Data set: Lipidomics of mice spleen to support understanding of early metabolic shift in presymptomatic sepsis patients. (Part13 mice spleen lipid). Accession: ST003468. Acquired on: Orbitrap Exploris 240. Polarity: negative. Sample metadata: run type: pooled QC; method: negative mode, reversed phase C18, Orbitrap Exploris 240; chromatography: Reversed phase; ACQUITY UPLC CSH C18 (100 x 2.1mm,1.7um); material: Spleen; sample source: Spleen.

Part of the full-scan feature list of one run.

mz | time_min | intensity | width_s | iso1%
876.038 | 5.55 | 8.5e5 | 6 | 88
886.053 | 5.55 | 8.0e5 | 18 | 76
901.039 | 5.55 | 5.4e5 | 6 | 66
653.088 | 5.55 | 5.0e5 | 6 | -
249.978 | 5.55 | 4.4e5 | 14 | -
905.052 | 5.55 | 3.8e5 | 3 | 68
948.016 | 5.55 | 3.4e5 | 5 | 43
819.069 | 5.55 | 3.0e5 | 8 | -
828.096 | 5.55 | 3.0e5 | 3 | 76
946.017 | 5.55 | 2.8e5 | 7 | 63
956.047 | 5.55 | 2.7e5 | 5 | 92
832.512 | 5.56 | 5.3e5 | 7 | 57
938.043 | 5.56 | 4.3e5 | 6 | 88
654.088 | 5.56 | 4.0e5 | 5 | -
798.529 | 5.56 | 4.0e5 | 7 | 51
744.209 | 5.56 | 3.7e5 | 5 | -
744.052 | 5.56 | 3.3e5 | 6 | 72
925.505 | 5.56 | 3.3e5 | 6 | 42
655.088 | 5.56 | 3.0e5 | 5 | 34
1487.286 | 5.57 | 1.1e6 | 5 | 137
833.035 | 5.57 | 1.0e6 | 6 | 80
671.099 | 5.57 | 8.2e5 | 6 | 64
815.139 | 5.57 | 7.8e5 | 6 | 76
811.127 | 5.57 | 7.1e5 | 6 | 64
891.008 | 5.57 | 6.7e5 | 7 | 68
928.014 | 5.57 | 6.0e5 | 6 | 65
831.112 | 5.57 | 5.3e5 | 6 | -
802.121 | 5.57 | 3.9e5 | 6 | -
866.008 | 5.58 | 4.8e5 | 6 | 77
864.107 | 5.59 | 6.2e5 | 7 | -
256.955 | 5.65 | 3.7e5 | 46 | -
884.054 | 5.66 | 1.1e6 | 27 | 67
882.059 | 5.66 | 8.7e5 | 10 | 79
1020.018 | 5.67 | 2.8e6 | 7 | 69
1018.020 | 5.67 | 2.0e6 | 7 | 89
965.157 | 5.67 | 2.7e5 | 7 | -
1007.148 | 5.68 | 2.6e6 | 7 | 81
956.154 | 5.68 | 1.9e6 | 7 | 86
929.132 | 5.68 | 1.6e6 | 9 | 82
932.130 | 5.68 | 1.1e6 | 9 | -
899.151 | 5.68 | 5.7e5 | 7 | -
983.051 | 5.68 | 4.8e5 | 7 | 83
1055.129 | 5.68 | 4.7e5 | 6 | 100
1064.026 | 5.68 | 3.6e5 | 6 | 80
1055.994 | 5.68 | 2.7e5 | 6 | 66
1038.078 | 5.69 | 2.6e6 | 5 | 89
206.973 | 5.69 | 1.7e6 | 46 | -
849.111 | 5.69 | 1.0e6 | 7 | 78
1066.024 | 5.69 | 4.1e5 | 6 | 89
219.845 | 5.70 | 5.0e5 | 29 | -
221.842 | 5.70 | 3.4e5 | 24 | -
1015.084 | 5.71 | 3.4e5 | 5 | 55
1014.085 | 5.73 | 3.0e5 | 3 | -
210.950 | 5.74 | 4.2e5 | 31 | -
833.518 | 5.75 | 4.7e5 | 7 | 47
760.492 | 5.75 | 3.6e5 | 6 | 43
873.001 | 5.75 | 2.9e5 | 7 | -
857.131 | 5.76 | 2.0e6 | 5 | 67
782.497 | 5.76 | 1.7e6 | 7 | 51
779.115 | 5.76 | 1.3e6 | 5 | 69
824.544 | 5.76 | 1.2e6 | 10 | 53
869.004 | 5.76 | 7.2e5 | 7 | -
862.102 | 5.76 | 6.0e5 | 7 | 54
821.533 | 5.76 | 4.0e5 | 6 | 44
898.026 | 5.76 | 3.6e5 | 6 | 58
807.137 | 5.76 | 3.5e5 | 3 | 72
806.141 | 5.76 | 2.8e5 | 3 | -
840.009 | 5.77 | 2.5e6 | 7 | 59
848.040 | 5.77 | 2.3e6 | 7 | 66
838.011 | 5.77 | 2.2e6 | 7 | 69
874.560 | 5.77 | 1.3e6 | 13 | 55
858.069 | 5.77 | 8.5e5 | 5 | 41
919.074 | 5.77 | 6.4e5 | 5 | 81
810.508 | 5.77 | 5.3e5 | 7 | 54
801.120 | 5.77 | 5.3e5 | 6 | 79
793.135 | 5.77 | 4.4e5 | 5 | 30
917.097 | 5.77 | 3.8e5 | 5 | 56
817.158 | 5.78 | 2.8e6 | 5 | 76
747.115 | 5.78 | 1.5e6 | 3 | 46
727.108 | 5.78 | 1.1e6 | 5 | 74
952.051 | 5.78 | 9.2e5 | 6 | 76
655.067 | 5.78 | 9.1e5 | 5 | 61
855.133 | 5.78 | 7.9e5 | 5 | 54
944.020 | 5.78 | 7.3e5 | 5 | 70
774.529 | 5.78 | 7.1e5 | 8 | 54
853.136 | 5.78 | 6.8e5 | 5 | -
937.998 | 5.78 | 6.3e5 | 5 | 78
880.153 | 5.78 | 5.9e5 | 6 | -
854.136 | 5.78 | 5.9e5 | 5 | -
829.980 | 5.78 | 5.7e5 | 8 | 56
881.153 | 5.78 | 5.4e5 | 4 | 70
827.982 | 5.78 | 4.5e5 | 7 | 62
948.024 | 5.78 | 4.1e5 | 6 | 64
990.027 | 5.78 | 3.9e5 | 5 | 67
962.080 | 5.78 | 3.8e5 | 5 | 83
988.029 | 5.78 | 3.7e5 | 5 | -
929.968 | 5.78 | 3.6e5 | 6 | 72
927.969 | 5.78 | 3.3e5 | 5 | 71
669.120 | 5.78 | 3.0e5 | 6 | 52
797.533 | 5.78 | 2.9e5 | 6 | -
